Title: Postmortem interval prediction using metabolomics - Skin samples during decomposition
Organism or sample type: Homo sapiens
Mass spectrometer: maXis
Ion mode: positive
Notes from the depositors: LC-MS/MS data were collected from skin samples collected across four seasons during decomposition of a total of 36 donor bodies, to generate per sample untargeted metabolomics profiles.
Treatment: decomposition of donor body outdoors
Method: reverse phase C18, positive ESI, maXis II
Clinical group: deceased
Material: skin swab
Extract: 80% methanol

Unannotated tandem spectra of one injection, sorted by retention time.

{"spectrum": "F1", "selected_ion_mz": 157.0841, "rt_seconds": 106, "peaks": {"157.0838": 100, "141.0822": 23, "106.9832": 17, "105.0416": 19, "97.0655": 41, "95.0512": 19}}

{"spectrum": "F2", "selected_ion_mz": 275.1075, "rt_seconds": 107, "peaks": {"275.1069": 100, "266.1128": 12, "259.1129": 17, "241.0831": 17, "239.0073": 19, "238.1101": 22, "230.9554": 28, "228.1506": 23, "217.0932": 22, "196.0869": 22, "159.0730": 6, "135.0498": 17}}

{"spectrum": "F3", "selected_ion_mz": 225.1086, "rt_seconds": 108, "peaks": {"225.1104": 100, "220.0239": 10, "211.9598": 5, "198.0539": 8, "197.0734": 12, "190.9398": 14, "160.9788": 11, "151.0699": 5, "131.0919": 11, "105.0354": 13}}

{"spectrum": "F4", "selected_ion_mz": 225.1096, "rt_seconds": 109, "peaks": {"219.0495": 62, "209.1696": 35, "208.0680": 72, "207.1252": 47, "207.0999": 100, "179.0573": 87, "175.2100": 28, "121.0400": 85}}

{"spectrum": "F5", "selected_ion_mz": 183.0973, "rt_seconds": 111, "peaks": {"183.0999": 100, "177.9539": 6, "166.0928": 4, "165.0969": 6, "165.0556": 10, "159.9670": 24, "155.0890": 3, "143.8125": 2, "141.9527": 2, "140.0721": 4, "133.0303": 8, "133.0068": 6, "125.0598": 17, "125.0431": 4, "123.0748": 5, "112.9586": 3, "95.0798": 5}}

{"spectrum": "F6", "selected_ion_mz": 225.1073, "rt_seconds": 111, "peaks": {"225.1082": 100, "213.9880": 6, "189.1254": 4, "181.1019": 5, "165.1203": 7, "165.0530": 9, "161.0982": 6, "139.0784": 8, "109.0186": 6}}

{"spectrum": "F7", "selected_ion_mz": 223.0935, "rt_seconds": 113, "peaks": {"223.0926": 100, "219.0508": 3, "213.9796": 3, "205.1318": 5, "205.0798": 4, "204.0676": 3, "160.9631": 3, "139.0647": 5, "115.0788": 4}}

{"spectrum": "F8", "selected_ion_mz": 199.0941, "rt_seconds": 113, "peaks": {"199.0932": 100, "181.0827": 24, "179.0341": 11, "178.9937": 11, "165.0954": 10, "163.1349": 13, "91.0583": 17}}

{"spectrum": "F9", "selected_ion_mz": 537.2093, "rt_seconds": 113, "peaks": {"338.1049": 22, "338.0487": 5, "337.1066": 100, "337.0102": 6, "235.0195": 4, "226.1184": 4, "225.1125": 14, "224.1030": 5, "223.1406": 6, "223.0995": 8, "223.0782": 4}}

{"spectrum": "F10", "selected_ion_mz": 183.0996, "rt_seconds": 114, "peaks": {"183.0970": 100, "167.0877": 5, "166.0946": 2, "165.0913": 23, "156.1033": 15, "155.0986": 8, "155.0722": 6, "137.0963": 5, "137.0752": 5, "126.0566": 6, "125.8351": 4, "125.0603": 10, "125.0446": 6, "123.0760": 10, "119.0898": 5, "109.1004": 2, "100.8783": 2, "99.0426": 13, "98.0595": 5, "97.0682": 8, "81.0698": 9}}

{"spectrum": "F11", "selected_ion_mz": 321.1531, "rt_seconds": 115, "peaks": {"321.1500": 100, "319.0777": 3, "306.1103": 10, "304.1340": 11, "303.1419": 61, "300.9937": 8, "281.0415": 7, "280.1651": 9, "191.0628": 6, "181.0932": 8}}

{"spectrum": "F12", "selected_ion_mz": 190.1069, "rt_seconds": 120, "peaks": {"172.0975": 32, "155.1084": 12, "144.1055": 100}}

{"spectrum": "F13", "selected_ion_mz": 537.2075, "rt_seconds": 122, "peaks": {"535.1416": 4, "431.1098": 4, "366.1656": 5, "365.1451": 4, "357.1829": 4, "339.1198": 5, "338.1047": 26, "338.0762": 15, "337.1023": 100, "337.0613": 21, "327.0783": 5, "310.9771": 4, "303.0868": 5, "271.0818": 4, "225.1037": 7, "223.0763": 4, "159.0856": 4, "149.0685": 7, "133.0984": 5, "105.0326": 5}}

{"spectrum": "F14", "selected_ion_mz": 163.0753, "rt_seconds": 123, "peaks": {"163.0758": 100, "105.0287": 29}}

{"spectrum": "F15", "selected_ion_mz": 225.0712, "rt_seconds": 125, "peaks": {"223.0987": 63, "207.1316": 57, "207.0961": 77, "206.0585": 72, "189.0324": 66, "170.0992": 91, "169.0463": 67, "167.0820": 24, "153.1343": 73, "119.0510": 100, "109.0627": 73}}

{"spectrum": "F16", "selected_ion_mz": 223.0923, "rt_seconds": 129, "peaks": {"223.0932": 100, "219.0194": 11, "207.1087": 9, "197.0894": 10, "137.1372": 9, "123.0813": 11, "112.0873": 15, "109.0956": 10, "95.0521": 13}}

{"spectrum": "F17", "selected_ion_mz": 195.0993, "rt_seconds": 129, "peaks": {"180.0408": 56, "179.1025": 65, "177.1198": 19, "152.0743": 75, "151.0646": 89, "133.0879": 100, "105.0363": 69}}

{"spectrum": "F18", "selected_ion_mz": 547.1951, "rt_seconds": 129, "peaks": {"339.1094": 6, "338.1101": 20, "337.1031": 100, "233.0807": 18}}

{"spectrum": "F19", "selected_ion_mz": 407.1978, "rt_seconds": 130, "peaks": {"407.2008": 10, "380.2406": 7, "359.2416": 10, "349.1693": 13, "348.1738": 16, "347.1640": 100, "337.0931": 8, "303.0899": 9, "291.0667": 7, "286.0989": 9, "272.0165": 10, "267.1119": 7, "266.8961": 10, "257.0273": 8, "251.1219": 9, "251.0965": 9, "245.0306": 11, "243.0191": 8, "239.1176": 8, "233.0655": 9, "229.0856": 9, "213.0306": 8, "183.0949": 11, "181.0423": 10, "179.0728": 12, "171.1014": 8, "162.0590": 8, "107.0511": 13}}

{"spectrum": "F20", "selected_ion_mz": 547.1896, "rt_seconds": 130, "peaks": {"338.1107": 24, "337.1010": 100, "233.0781": 17}}

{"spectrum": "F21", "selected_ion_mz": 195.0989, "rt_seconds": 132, "peaks": {"195.0971": 100, "179.0621": 20, "179.0429": 8, "169.0441": 13, "167.1093": 7, "166.0907": 11, "153.0941": 9, "151.0376": 3, "135.0435": 12, "91.0224": 10}}

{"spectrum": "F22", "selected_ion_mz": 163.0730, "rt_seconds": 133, "peaks": {"163.0754": 100, "149.0442": 11, "134.0245": 7, "122.0717": 3, "120.0814": 6, "105.0377": 11}}

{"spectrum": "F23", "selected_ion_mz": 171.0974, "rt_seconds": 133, "peaks": {"171.0983": 100, "162.0121": 7, "155.1111": 6, "153.0938": 5, "152.1000": 3, "152.0491": 6, "149.9748": 5, "132.0117": 7, "123.0860": 11, "109.1010": 10, "108.0873": 7, "100.0485": 8, "84.9440": 8}}

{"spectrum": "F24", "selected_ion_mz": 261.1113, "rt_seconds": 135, "peaks": {"247.0575": 80, "244.1506": 62, "236.9806": 91, "227.1550": 95, "226.0452": 89, "225.1191": 93, "225.0497": 76, "215.0963": 93, "214.1213": 36, "187.0078": 47, "160.9826": 100, "123.0484": 84, "121.0922": 69, "120.0754": 58, "90.0589": 31}}

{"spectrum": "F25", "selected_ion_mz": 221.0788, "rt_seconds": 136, "peaks": {"203.0226": 92, "175.0661": 100, "175.0516": 62, "160.9821": 76, "127.0127": 72, "105.0350": 86}}

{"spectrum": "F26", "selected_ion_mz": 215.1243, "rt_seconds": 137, "peaks": {"215.1275": 100, "199.0929": 12, "197.0854": 3, "196.1027": 6, "179.0712": 6, "178.1086": 7, "169.8148": 2, "169.0135": 9, "151.0796": 14, "139.0997": 8, "139.0749": 13, "123.0845": 9, "109.0928": 7, "97.0608": 11}}

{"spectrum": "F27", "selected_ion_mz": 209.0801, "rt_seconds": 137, "peaks": {"205.0716": 25, "191.1474": 24, "169.1244": 39, "163.1101": 45, "163.0770": 17, "162.0016": 13, "151.0978": 33, "149.0605": 45, "149.0211": 35, "121.0692": 18, "105.0343": 100, "99.0519": 35}}

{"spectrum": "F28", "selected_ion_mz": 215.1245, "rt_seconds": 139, "peaks": {"215.1264": 100, "200.9275": 2, "197.1190": 6, "196.1052": 4, "181.0327": 6, "179.0760": 5, "179.0409": 5, "174.0789": 6, "171.0307": 8, "164.0924": 9, "162.0048": 7, "157.0882": 5, "155.0922": 5, "149.0622": 7, "133.0520": 3, "113.0799": 1, "111.0698": 7, "95.0823": 5}}

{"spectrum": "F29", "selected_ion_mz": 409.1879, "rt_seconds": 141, "peaks": {"409.1845": 100, "407.2520": 4, "407.1887": 14, "407.1429": 4, "393.1471": 5, "392.1689": 5, "391.1619": 9, "375.0962": 4, "369.0102": 7, "368.2253": 6, "362.2137": 5, "359.2463": 5, "357.2273": 8, "350.1970": 5, "343.1313": 6, "339.2194": 4, "317.1297": 4, "262.1215": 5, "247.0824": 7, "241.1348": 6, "233.0411": 7, "227.0557": 4, "226.1049": 4, "207.0738": 5, "203.0430": 7, "195.0848": 5, "149.0633": 5, "147.0614": 6}}

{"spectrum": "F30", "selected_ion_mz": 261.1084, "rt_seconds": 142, "peaks": {"261.1060": 100, "259.1964": 8, "245.1407": 20, "243.1835": 10, "243.1477": 7, "242.1073": 5, "226.1210": 6, "221.0690": 4, "219.0407": 6, "216.1561": 14, "209.1149": 10, "195.0812": 9, "188.0729": 7, "185.0829": 11, "170.0671": 8, "110.8648": 3, "109.0475": 10, "98.9586": 8, "95.0484": 9}}

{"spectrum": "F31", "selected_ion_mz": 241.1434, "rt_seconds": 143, "peaks": {"233.0559": 38, "226.1373": 15, "225.1662": 39, "225.0222": 50, "223.0802": 38, "183.0578": 60, "181.0895": 33, "170.1260": 45, "165.0863": 100, "165.0554": 40, "163.1116": 43, "163.0392": 38, "160.9804": 27, "157.1116": 76, "155.1111": 48, "141.1636": 50, "126.0542": 89, "115.1081": 61, "111.0845": 70, "106.0273": 39, "97.0929": 47}}

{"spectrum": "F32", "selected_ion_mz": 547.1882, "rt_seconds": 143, "peaks": {"401.0164": 4, "366.1371": 5, "365.1423": 28, "343.1712": 4, "339.1139": 4, "338.1093": 39, "338.0556": 4, "337.1031": 100, "337.0179": 5, "317.0151": 5, "268.0581": 5, "235.0814": 5, "234.0654": 6, "233.0763": 28, "231.0567": 9, "199.0782": 5, "163.0865": 4, "159.9226": 5}}

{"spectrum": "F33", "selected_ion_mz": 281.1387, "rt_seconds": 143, "peaks": {"281.1414": 100, "279.0835": 14, "265.2432": 12, "265.1287": 6, "265.0719": 10, "261.0789": 7, "261.0508": 8, "259.0226": 13, "247.2369": 7, "247.1912": 8, "246.2271": 8, "245.1626": 6, "245.1075": 5, "240.0326": 5, "239.9181": 6, "221.0832": 5, "207.0747": 5, "207.0281": 9, "206.9962": 6, "197.0677": 9, "195.1677": 7, "193.1143": 7, "179.1732": 6, "163.1534": 7, "153.1288": 6, "129.0815": 10, "111.1149": 8, "93.0728": 8}}

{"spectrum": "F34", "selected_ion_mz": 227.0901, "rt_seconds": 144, "peaks": {"227.0886": 100, "211.1276": 7, "211.0654": 10, "210.8355": 6, "210.1388": 7, "209.1624": 11, "209.1401": 8, "209.1228": 12, "209.0669": 13, "208.1518": 11, "208.1334": 11, "181.1217": 11, "181.0512": 38, "180.9962": 4, "176.0826": 10, "167.0744": 7, "156.0786": 9, "155.0705": 38, "154.0932": 10, "149.0522": 14, "132.0693": 11, "125.0926": 5, "123.1071": 15, "123.0373": 12, "113.9673": 14, "113.0639": 9, "105.0356": 20, "95.0814": 9}}

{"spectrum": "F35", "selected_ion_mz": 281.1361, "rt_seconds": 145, "peaks": {"279.1575": 26, "279.1262": 51, "279.0946": 76, "279.0829": 72, "278.1347": 33, "265.1378": 45, "264.2267": 30, "263.2407": 29, "259.0240": 36, "218.0896": 25, "211.0990": 28, "209.1872": 27, "206.0013": 31, "204.0450": 100, "204.0222": 26, "193.1560": 32, "182.0003": 25, "180.9930": 26, "158.0146": 28, "156.0126": 76, "139.0501": 63, "126.0725": 47, "124.0900": 69, "123.1151": 31, "108.0452": 55, "97.1059": 45, "97.0730": 28, "93.0454": 57}}

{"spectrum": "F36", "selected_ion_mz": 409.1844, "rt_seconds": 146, "peaks": {"409.1853": 100, "407.1905": 36, "407.1336": 6, "391.1640": 8, "352.1396": 5, "347.1735": 5, "335.1075": 5, "322.2127": 5, "311.0781": 5, "288.0671": 7, "277.1221": 6, "277.0653": 9, "268.0690": 5, "267.0937": 5, "251.1360": 5, "245.0749": 5, "229.0569": 6, "228.0000": 5, "223.0916": 6, "212.0904": 8, "209.0838": 8, "209.0637": 6, "203.0417": 5, "196.0677": 5, "129.1009": 9, "106.0237": 7, "97.0249": 6, "96.0908": 6}}

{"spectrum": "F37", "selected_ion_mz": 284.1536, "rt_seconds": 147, "peaks": {"284.1564": 100, "268.1642": 31, "267.1324": 41, "267.0833": 27, "266.1434": 44, "265.2491": 55, "265.1420": 98, "233.0433": 36, "223.1384": 25, "222.1492": 27, "219.1424": 27, "205.1035": 24, "195.1850": 26, "195.1635": 48, "185.1108": 27, "177.1611": 35, "175.1061": 25, "168.0828": 23, "153.1254": 35, "149.1320": 25, "145.1194": 23, "139.1108": 37, "139.0384": 25, "125.0970": 45, "123.1216": 24, "121.0428": 41, "107.0940": 32, "96.0940": 27}}

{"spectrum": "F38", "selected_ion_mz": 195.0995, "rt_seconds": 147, "peaks": {"195.0989": 100, "167.0741": 15, "155.0674": 11, "149.1378": 14, "149.0695": 9}}

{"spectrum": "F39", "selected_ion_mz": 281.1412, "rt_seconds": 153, "peaks": {"279.1656": 16, "279.1079": 22, "265.2582": 58, "265.1405": 100, "263.0304": 22, "247.1400": 33, "241.1252": 16, "239.1537": 19, "239.1333": 28, "235.0795": 24, "235.0458": 18, "223.0669": 16, "221.0988": 17, "211.9417": 27, "203.1103": 20, "189.0639": 19, "179.1476": 11, "163.0632": 26, "163.0208": 19, "161.1297": 29, "148.0869": 15, "139.0422": 18, "137.0928": 27, "125.0947": 22, "99.0757": 8, "99.0454": 26, "97.0967": 19, "86.1005": 23}}

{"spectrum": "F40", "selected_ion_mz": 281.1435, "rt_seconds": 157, "peaks": {"279.1902": 44, "279.1177": 100, "265.2631": 62, "265.1442": 72, "263.2304": 59, "263.1205": 43, "263.0808": 47, "253.0423": 37, "249.0640": 88, "247.2119": 75, "247.0840": 48, "239.1320": 45, "231.0614": 45, "212.9764": 52, "195.1763": 53, "181.1620": 73, "176.0961": 45, "175.0866": 36, "171.1484": 52, "135.1158": 37, "125.0923": 49, "123.0360": 40, "121.0239": 48, "120.0823": 39, "96.0856": 37, "95.0779": 55, "87.0412": 41, "82.0687": 57}}

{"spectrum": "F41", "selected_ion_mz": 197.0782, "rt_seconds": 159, "peaks": {"197.0784": 100, "181.1568": 7, "181.0918": 12, "179.1040": 7, "179.0783": 6, "178.0806": 6, "155.0745": 7, "139.1588": 3, "133.9154": 10, "132.9046": 2, "105.0183": 8, "100.0462": 8, "97.0597": 6}}

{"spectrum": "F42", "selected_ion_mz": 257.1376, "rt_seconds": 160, "peaks": {"257.1339": 100, "245.0338": 5, "240.0648": 6, "239.1640": 5, "239.0957": 8, "219.0270": 4, "207.0505": 4, "205.0582": 7, "204.9674": 10, "199.1109": 9, "197.1054": 8, "193.0778": 12, "189.0783": 8, "163.1157": 5, "152.1498": 3, "151.0293": 6, "137.0629": 9, "113.0614": 11}}

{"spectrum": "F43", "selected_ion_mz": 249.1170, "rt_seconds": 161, "peaks": {"237.0738": 35, "233.0786": 43, "227.1040": 52, "223.0935": 66, "222.1002": 37, "220.0410": 65, "213.1204": 62, "211.0905": 39, "207.0973": 100, "207.0590": 80, "204.0778": 34, "203.0783": 50, "199.0643": 39, "189.0869": 33, "188.0741": 40, "187.0751": 41, "177.1154": 53, "173.0808": 42, "172.0559": 76, "170.0695": 58, "169.0621": 34, "162.0545": 54, "161.0927": 65, "160.0798": 48, "159.0746": 44, "157.0665": 45, "149.0564": 52, "107.0417": 57}}

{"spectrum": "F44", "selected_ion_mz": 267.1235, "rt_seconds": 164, "peaks": {"267.1271": 59, "265.1411": 19, "250.1106": 26, "250.0775": 6, "249.1132": 100, "248.1187": 6, "243.0876": 6, "231.0567": 9, "221.0783": 6, "219.1086": 6, "215.1316": 8, "214.1217": 6, "211.0983": 6, "209.0975": 5, "208.0974": 6, "205.1956": 6, "203.0251": 5, "196.9914": 6, "189.1235": 6, "189.0866": 14, "179.1007": 6, "177.0487": 6, "174.0585": 7, "163.0750": 5, "159.0886": 11, "137.1246": 10, "105.0334": 7, "95.0488": 7}}

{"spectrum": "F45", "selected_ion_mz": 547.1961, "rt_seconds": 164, "peaks": {"365.1411": 7, "338.1075": 21, "337.1062": 100, "233.0725": 8}}

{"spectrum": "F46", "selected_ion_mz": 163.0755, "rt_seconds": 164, "peaks": {"163.0775": 100, "159.0134": 11, "107.0871": 12, "105.0300": 31}}

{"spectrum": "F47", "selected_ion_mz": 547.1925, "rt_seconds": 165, "peaks": {"338.1088": 22, "337.1021": 100, "337.0310": 7, "234.0829": 13, "233.0796": 18}}

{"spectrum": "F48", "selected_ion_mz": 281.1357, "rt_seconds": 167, "peaks": {"281.1335": 100, "273.0926": 9, "265.2423": 7, "265.1351": 7, "264.2437": 6, "263.2314": 8, "263.0802": 5, "261.1766": 7, "249.1353": 6, "245.2110": 6, "233.0932": 7, "225.1195": 6, "214.1228": 5, "207.1057": 9, "191.1773": 6, "185.1587": 5, "165.0829": 6, "163.1506": 13, "153.1241": 6, "139.1172": 5, "139.0365": 7, "127.1482": 5, "126.0622": 7, "123.0405": 5, "111.1199": 7, "109.1029": 7, "105.0314": 6, "79.8744": 6}}

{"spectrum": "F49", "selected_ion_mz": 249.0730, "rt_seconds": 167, "peaks": {"249.0737": 100, "234.9917": 8, "231.1509": 10, "231.1217": 4, "209.0674": 10, "197.9612": 15, "180.0721": 17, "173.0645": 14, "153.0943": 13, "146.1029": 11, "127.0676": 14, "125.0599": 12, "91.9832": 16}}

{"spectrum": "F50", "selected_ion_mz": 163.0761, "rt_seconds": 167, "peaks": {"163.0778": 100, "149.0660": 14, "107.8489": 3, "106.0347": 35, "105.0371": 28}}

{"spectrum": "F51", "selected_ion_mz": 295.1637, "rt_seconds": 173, "peaks": {"295.1678": 100, "293.1289": 13, "279.2924": 3, "279.0788": 3, "277.1653": 3, "277.1142": 4, "256.2370": 4, "237.1555": 3, "218.1072": 3, "217.0631": 4, "202.1641": 4, "199.8011": 3, "189.1205": 3, "189.0347": 5, "176.9783": 3, "169.1252": 5, "163.0661": 4, "163.0423": 4, "153.1053": 3, "149.0280": 3, "141.0939": 5, "139.0892": 4, "139.0500": 30, "133.0391": 3, "125.0556": 3, "121.0957": 3, "121.0442": 4, "105.0320": 3}}
